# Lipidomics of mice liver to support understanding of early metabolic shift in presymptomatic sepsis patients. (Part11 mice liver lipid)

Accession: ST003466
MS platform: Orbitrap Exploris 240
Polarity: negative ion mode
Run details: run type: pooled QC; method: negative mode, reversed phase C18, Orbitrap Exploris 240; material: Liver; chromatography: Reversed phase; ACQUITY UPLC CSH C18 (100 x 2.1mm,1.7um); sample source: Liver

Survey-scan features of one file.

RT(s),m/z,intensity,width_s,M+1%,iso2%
339,1053.133,1.6e5,5,80,-
339,956.152,1.7e6,6,92,70
339,929.132,1.5e6,7,75,104
339,942.547,6.4e5,7,54,21
339,807.098,5.0e5,6,-,-
339,965.157,3.2e5,5,80,62
339,821.114,3.1e5,6,76,75
339,864.531,2.6e5,7,52,40
339,1059.111,2.4e5,6,50,53
339,1072.506,2.0e5,7,67,-
339,1010.535,2.0e5,9,76,-
339,1027.134,1.8e5,5,91,100
340,849.111,7.3e5,6,68,67
340,951.521,4.1e5,6,52,19
340,252.996,1.7e5,18,-,-
340,804.478,1.7e5,12,61,-
341,210.950,1.1e6,31,-,-
341,221.025,5.6e5,23,-,-
341,1013.490,2.7e5,6,50,-
341,256.955,1.1e6,30,-,-
341,953.133,6.7e5,16,-,-
341,493.242,5.8e5,15,-,-
341,828.479,3.0e5,6,40,-
341,890.449,2.1e5,6,44,-
341,1081.476,1.7e5,5,49,-
342,782.497,1.6e6,6,46,14
342,299.002,5.5e5,21,-,-
342,346.018,2.9e5,14,-,-
342,892.530,2.2e5,9,-,-
342,901.505,1.9e5,6,59,-
343,779.116,9.6e5,6,-,-
343,781.113,8.8e5,6,-,-
343,780.116,7.7e5,5,-,-
343,783.112,2.5e5,6,-,-
343,807.136,2.4e5,5,-,-
343,793.134,2.4e5,5,-,-
343,954.502,1.9e5,6,44,-
343,857.132,1.5e6,6,71,-
343,880.031,3.1e5,6,-,-
343,870.001,2.8e5,5,-,-
343,806.138,2.5e5,3,-,-
343,858.069,2.5e5,6,-,-
344,848.040,6.1e5,6,56,71
344,838.011,5.2e5,6,74,-
344,801.119,4.4e5,6,79,-
344,879.032,3.1e5,5,-,-
344,810.507,2.9e5,6,51,20
344,868.004,2.3e5,4,77,-
344,895.086,1.8e5,4,56,-
344,653.089,1.6e5,8,-,-
345,817.157,1.6e6,6,77,65
345,746.118,9.3e5,4,-,-
345,655.067,6.6e5,5,55,44
345,727.107,6.3e5,6,-,-
345,840.009,5.8e5,6,58,44
345,853.135,5.7e5,5,71,99
345,728.108,5.3e5,5,68,36
345,880.152,3.8e5,6,80,69
345,951.136,3.4e5,6,-,-
345,952.050,3.4e5,5,79,85
345,919.075,2.6e5,5,83,77
345,943.022,2.2e5,5,-,-
345,893.090,1.9e5,5,-,-
345,963.079,1.8e5,3,70,50
345,962.082,1.7e5,5,-,-
345,774.529,1.1e6,7,43,13
345,979.130,9.6e5,5,82,69
345,747.115,8.3e5,5,48,20
346,944.020,3.2e5,5,59,50
346,942.021,2.0e5,5,-,-
346,848.544,6.6e5,7,68,-
347,933.127,1.1e6,10,59,57
347,983.126,2.9e5,10,-,-
347,1066.031,1.7e5,6,-,-
348,952.138,6.5e5,9,-,-
348,755.118,1.7e5,5,-,-
348,1058.130,1.6e5,6,-,-
348,983.051,4.6e5,6,88,102
348,595.101,1.8e5,5,-,-
349,1020.018,1.1e6,7,75,54
349,849.111,9.6e5,6,71,61
349,877.148,4.8e5,7,49,23
349,965.157,3.4e5,6,92,61
349,733.549,2.2e5,6,-,-
349,984.126,1.9e5,10,70,48
349,1059.111,1.7e5,6,83,92
350,1030.048,1.7e6,7,67,44
350,1028.049,1.5e6,7,81,-
350,1018.020,8.9e5,6,81,-
350,1038.078,6.4e5,8,71,61
350,1055.130,3.7e5,8,76,68
350,821.115,2.9e5,10,72,64
350,808.513,2.6e5,10,54,-
350,1053.134,1.8e5,8,87,-
352,778.044,8.5e5,5,62,99
352,741.154,4.5e5,6,60,-
352,770.013,2.7e5,5,55,75
352,798.102,1.9e5,5,63,-
352,788.073,5.8e5,5,71,77
352,768.016,2.2e5,5,60,-
